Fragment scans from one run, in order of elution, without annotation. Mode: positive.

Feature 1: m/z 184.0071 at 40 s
strong (>30%): 184.007
medium (5-30%): 100.951 108.087 112.956 112.978 113.964 114.962 115.977 125.062 125.987 130.041 130.964 133.954 141.957 142.965 143.990 155.982 156.130 157.021 159.971 161.959 162.003 171.984 177.989 180.019
weak (<5%): 118.941 136.951

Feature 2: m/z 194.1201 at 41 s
strong (>30%): 194.118
medium (5-30%): 98.971 118.938 135.046 142.970 147.063 159.009 170.975 171.989 172.934 183.093 186.998

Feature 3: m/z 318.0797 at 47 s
strong (>30%): 272.047 290.063 295.064 313.073
medium (5-30%): 83.079 84.079 84.090 87.966 113.109 135.934 149.057 150.060 153.951 154.031 156.032 170.026 171.968 177.918 188.034 189.042 236.028 254.037 258.841 279.045 283.003 291.058 293.044 294.030 294.994 296.015 296.066 297.060 301.131 311.038 314.088 318.080

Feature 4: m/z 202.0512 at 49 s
strong (>30%): 119.973 122.095 140.103
medium (5-30%): 138.099 143.976 146.063 176.973 202.054
weak (<5%): 95.084 123.099 170.970

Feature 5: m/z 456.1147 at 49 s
strong (>30%): 188.988 268.942 351.017 433.099
medium (5-30%): 135.935 152.962 153.949 154.960 168.001 168.931 170.975 171.935 171.958 175.945 186.949 188.932 189.970 190.987 204.956 206.991 250.931 254.034 278.049 284.898 290.061 293.035 304.002 314.066 324.895 370.964 415.104 417.028 434.104 435.096 451.099 456.110

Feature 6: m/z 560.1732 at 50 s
strong (>30%): 122.093 202.051 381.111
medium (5-30%): 203.055 220.062 301.159 382.118 512.076
weak (<5%): 83.085 97.031 100.110 119.971 123.098 140.105 170.975 198.079 204.042 221.067 250.931 317.993 346.087 350.017 350.072 378.108 379.121 382.056 383.110 433.106

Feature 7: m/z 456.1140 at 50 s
strong (>30%): 170.973 188.984 268.942 433.097 434.097
medium (5-30%): 83.087 98.985 122.028 135.938 152.965 171.961 172.971 181.924 189.971 204.958 206.992 207.983 212.990 214.080 235.046 250.929 270.940 271.062 275.262 278.047 279.018 282.927 286.922 286.951 304.051 314.068 351.037 366.682 443.039 443.066 451.106

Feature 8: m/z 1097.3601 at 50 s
strong (>30%): 202.052 381.113 560.172
medium (5-30%): 203.054 204.048 220.062 382.121 383.111 561.180 562.171 739.229 740.234
weak (<5%): 197.094 243.075 301.161 376.172 381.069 563.178 646.696 741.225

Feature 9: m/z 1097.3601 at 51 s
strong (>30%): 202.051 381.113 560.172
medium (5-30%): 203.054 204.047 220.063 382.114 561.181 562.173 739.235 740.233 741.234
weak (<5%): 122.093 197.095 251.979 301.151 383.113 384.115 557.159 563.167 582.145 647.195 647.709 738.184

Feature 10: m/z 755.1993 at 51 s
strong (>30%): 100.111 594.151
medium (5-30%): 101.115 135.936 152.965 170.977 171.961 188.986 218.023 224.040 239.104 250.930 268.942 273.051 286.966 332.027 333.011 350.044 351.021 352.022 353.014 369.036 433.100 434.101 512.073 576.141 577.164 594.002 595.148
weak (<5%): 153.944 172.976 350.013 586.134 596.070 596.093 596.142

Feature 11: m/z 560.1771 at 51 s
strong (>30%): 202.051 220.062
medium (5-30%): 122.095 221.063 301.156 381.115 382.118 387.112 512.068
weak (<5%): 83.085 123.096 140.103 198.091 203.051 204.044 305.031 333.921 346.072 383.110

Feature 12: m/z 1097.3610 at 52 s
strong (>30%): 202.051 381.114 560.175
medium (5-30%): 122.093 203.054 220.060 381.066 382.113 383.109 561.185 562.169 739.235
weak (<5%): 140.171 224.029 243.076 301.153 351.025 380.662 416.136 472.289 481.302 496.050 561.138 563.175 624.128 635.114 740.226 741.210 743.743 951.094

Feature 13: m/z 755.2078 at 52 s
strong (>30%): 268.947 351.020 433.095 594.150
medium (5-30%): 83.088 100.110 126.051 135.939 147.052 152.967 170.976 188.986 224.035 250.934 270.871 286.947 333.011 350.034 352.022 353.861 415.072 432.110 435.074 496.184 504.587 512.070 514.196 532.184 576.138 578.133 590.811 593.805 595.152 596.164 617.177 695.681

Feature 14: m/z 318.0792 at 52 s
strong (>30%): 272.049 290.056 295.064
medium (5-30%): 83.085 119.084 135.939 149.056 150.070 154.031 170.027 171.959 172.041 173.046 188.035 199.037 213.064 213.905 218.017 236.028 250.994 254.039 273.049 277.057 293.028 293.168 296.065 297.051 311.037 312.036 313.077 314.075 315.022 318.078
weak (<5%): 127.148 186.936 274.041

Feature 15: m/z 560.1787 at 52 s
strong (>30%): 202.052 220.062 381.118
medium (5-30%): 83.085 122.094 123.097 135.940 203.051 204.051 346.065 351.019 382.114 383.104 512.069
weak (<5%): 83.064 140.099 186.080 187.090 188.988 214.040 222.050 268.940 272.054 283.965 298.960 325.880 330.827 332.019 350.041 387.111 388.095 398.134 401.095 456.075 478.091 534.985

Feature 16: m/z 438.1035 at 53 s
strong (>30%): 153.951 170.976 171.960 188.985 189.968 268.940 351.026 433.097
medium (5-30%): 83.086 135.936 152.964 206.990 207.981 232.930 250.933 250.952 252.923 272.927 286.952 288.939 290.062 300.968 333.011 350.880 352.025 353.020 368.085 369.033 374.038 380.005 398.063 415.071 421.880 434.054 434.099 435.096

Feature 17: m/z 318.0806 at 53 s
strong (>30%): 272.048 290.061 295.065 311.038
medium (5-30%): 106.037 117.926 141.178 141.995 150.064 152.008 154.034 168.012 169.022 170.032 172.041 188.039 189.976 190.054 218.017 230.944 236.028 243.027 252.026 253.931 273.039 274.055 277.062 291.008 291.063 293.020 295.021 296.065 309.019 312.040 313.073 314.068

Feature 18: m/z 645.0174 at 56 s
strong (>30%): 83.083 210.894 265.063 375.037 410.072 450.444 457.505 469.168 510.513 513.996 532.082 597.437 601.598 622.012 645.025
medium (5-30%): 245.996 285.954 324.897 326.906 386.067 408.991 424.919 425.495 439.810 510.864 531.093 536.144 548.884 561.613 567.877 601.961 619.007 622.986 642.230

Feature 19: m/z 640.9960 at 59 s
strong (>30%): 186.017 197.019 287.067 289.949 343.651 346.935 349.900 372.891 372.976 391.035 400.899 406.136 455.467 474.376 479.471 482.084 511.956 520.963 527.805 531.402 538.008 538.105 569.107 577.116 579.908 592.016 602.013 619.979 623.019 630.914

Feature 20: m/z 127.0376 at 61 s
strong (>30%): 127.038
medium (5-30%): 84.959 103.128 109.036 110.975 113.995 120.981

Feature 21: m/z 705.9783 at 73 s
strong (>30%): 644.012
medium (5-30%): 83.022 226.086 339.915 375.838 385.981 491.959 520.966 547.865 582.001 593.104 595.906 635.481 643.951 645.020 661.382 705.983
weak (<5%): 185.041 233.970 313.074 318.995 326.662 328.392 376.882 422.805 423.731 447.191 464.071 495.965 560.030 586.452 603.012 603.052 613.828 668.766 682.885

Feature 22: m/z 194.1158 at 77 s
strong (>30%): 194.118
medium (5-30%): 97.996 107.947 133.083 135.044 136.009 136.045 158.011 159.106 170.960 177.026 188.963

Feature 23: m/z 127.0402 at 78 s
strong (>30%): 84.958 127.038
medium (5-30%): 102.969
weak (<5%): 108.044 109.028

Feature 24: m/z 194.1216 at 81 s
strong (>30%): 194.119
medium (5-30%): 97.056 107.948 110.973 118.916 119.058 149.014 152.026 152.930 165.035 170.972 171.010 176.144 177.090 183.033 188.933
weak (<5%): 172.954

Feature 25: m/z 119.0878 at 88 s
strong (>30%): 119.090
medium (5-30%): 78.983 96.990

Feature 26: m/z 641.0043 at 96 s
strong (>30%): 230.039 365.967 367.368 369.990 377.070 449.886 459.038 499.746 501.383 513.437 561.889 567.485 569.327 590.122 602.019 641.005
medium (5-30%): 236.022 271.966 429.056 455.947 515.987 565.315 638.176

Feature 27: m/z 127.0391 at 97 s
strong (>30%): 84.960 127.038
medium (5-30%): 102.970

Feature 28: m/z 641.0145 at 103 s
strong (>30%): 218.969 323.831 338.114 356.924 361.877 371.834 429.158 431.992 432.316 436.995 438.926 450.301 455.982 463.824 467.285 467.864 468.917 469.286 469.428 476.156 479.833 492.931 496.998 504.806 507.003 512.280 513.583 536.062 541.979 552.850 574.852 593.416 602.022 612.724

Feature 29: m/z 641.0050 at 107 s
strong (>30%): 212.910 293.171 302.909 316.339 327.031 336.893 339.220 340.219 364.364 371.972 372.778 402.851 406.944 409.158 428.732 437.964 453.837 455.115 462.393 468.805 498.389 524.032 557.785 563.051 579.990 597.265 602.012 620.010 622.049 637.973

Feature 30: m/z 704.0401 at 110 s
strong (>30%): 644.009
medium (5-30%): 329.984 353.988 375.959 388.242 407.059 416.867 417.975 425.899 440.471 442.849 443.192 446.004 460.783 468.060 480.967 497.387 506.933 507.114 530.279 540.006 552.203 560.005 567.989 588.253 602.013 614.990 621.305 622.030 628.710 645.020
weak (<5%): 539.113 579.953

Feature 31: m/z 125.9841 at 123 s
strong (>30%): 84.959
medium (5-30%): 86.992 102.968

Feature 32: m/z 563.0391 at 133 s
strong (>30%): 293.014
medium (5-30%): 196.974 220.094 231.996 271.040 294.016 295.010 311.027 344.995 444.089 460.922
weak (<5%): 209.039 247.058 253.987 260.942 273.015 292.966 293.217 308.975 338.106 358.976 364.149 369.969 379.060 380.035 419.145 425.008 429.985 437.054 477.374 482.119 493.102 494.007 504.548 526.413 534.968

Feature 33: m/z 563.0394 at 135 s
strong (>30%): 293.012
medium (5-30%): 87.057 175.054 192.980 199.899 249.053 271.035 277.949 294.015 295.012 297.014 310.103 315.222 326.992 337.190 338.941 344.999 346.983 357.334 362.984 363.005 385.929 399.149 401.977 408.456 416.992 431.177 432.896 450.023 453.499 467.089 470.951 487.541 489.457 491.908 519.010

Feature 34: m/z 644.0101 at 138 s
strong (>30%): 644.012
medium (5-30%): 95.084 108.059 353.106 422.968 429.505 439.032 439.211 465.933 468.105 475.439 521.287 526.654 539.491 541.037 582.025 591.227 602.031 621.503 640.999
weak (<5%): 163.003 213.974 217.072 263.902 274.938 295.047 329.867 364.013 408.804 426.774 431.780 489.539 495.279 580.478 600.064 642.331

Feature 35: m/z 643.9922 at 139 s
strong (>30%): 80.946 178.024 211.035 282.948 318.100 324.785 328.922 338.208 342.364 350.400 351.881 360.937 376.941 395.093 446.198 448.890 453.193 474.891 475.876 477.849 502.957 534.308 558.824 565.348 566.930 577.968 588.863 591.582 597.147 612.496 622.116 634.823 638.294 641.013 642.290

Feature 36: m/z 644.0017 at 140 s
strong (>30%): 644.009
medium (5-30%): 248.223 296.067 322.771 365.930 378.800 400.735 403.230 411.037 413.981 455.121 463.344 480.326 480.893 529.876 537.999 554.977 566.998 585.098 622.005 640.991 641.065
weak (<5%): 299.905 348.885 354.753 386.945 393.974 436.977 443.134 451.142 483.940 488.994 494.822 567.383 569.701 602.019

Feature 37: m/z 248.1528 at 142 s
strong (>30%): 155.118 225.088 226.097 229.202 248.152
medium (5-30%): 81.034 107.094 112.114 118.084 119.045 120.060 121.057 130.139 131.002 131.050 133.113 145.032 149.018 154.073 156.123 159.033 162.991 163.035 167.144 169.100 182.073 194.997 195.034 195.061 210.069 212.140 219.012 224.053 226.068 226.827 230.198

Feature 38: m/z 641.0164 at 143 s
strong (>30%): 137.131 183.805 197.110 269.079 286.188 318.003 332.001 337.955 338.206 378.946 413.000 423.023 434.198 444.922 466.058 490.527 500.140 500.600 510.978 513.952 520.926 521.908 525.916 529.422 537.822 543.995 558.306 560.904 571.938 575.994 582.011 591.760 601.973 603.031 622.038 631.003

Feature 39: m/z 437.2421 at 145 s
strong (>30%): 437.238
medium (5-30%): 145.045 156.042 165.035 215.030 219.020 247.090 273.126 285.066 286.887 309.098 309.189 323.051 323.873 348.979 370.075 372.874 374.978 383.017 388.084 397.490 397.990 405.795 413.019 414.032 415.205 419.108 435.234 435.320

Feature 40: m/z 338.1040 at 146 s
strong (>30%): 170.979 174.044 195.051 196.932 221.034 236.973 237.991 249.087 264.716 275.118 291.189 296.124 299.037 304.903 306.011 309.004 328.917 331.204 332.223

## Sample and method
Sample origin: Homo sapiens
Mass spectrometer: impact
Sample: method: C18 reverse phase, ESI positive, Maxis Impact HD; extract: ethanol-water (9:1); clinical group: healthy; material: feces; time: day 24
Title: Malawi Legume Study
Tags: Stool, metabolomics
Repository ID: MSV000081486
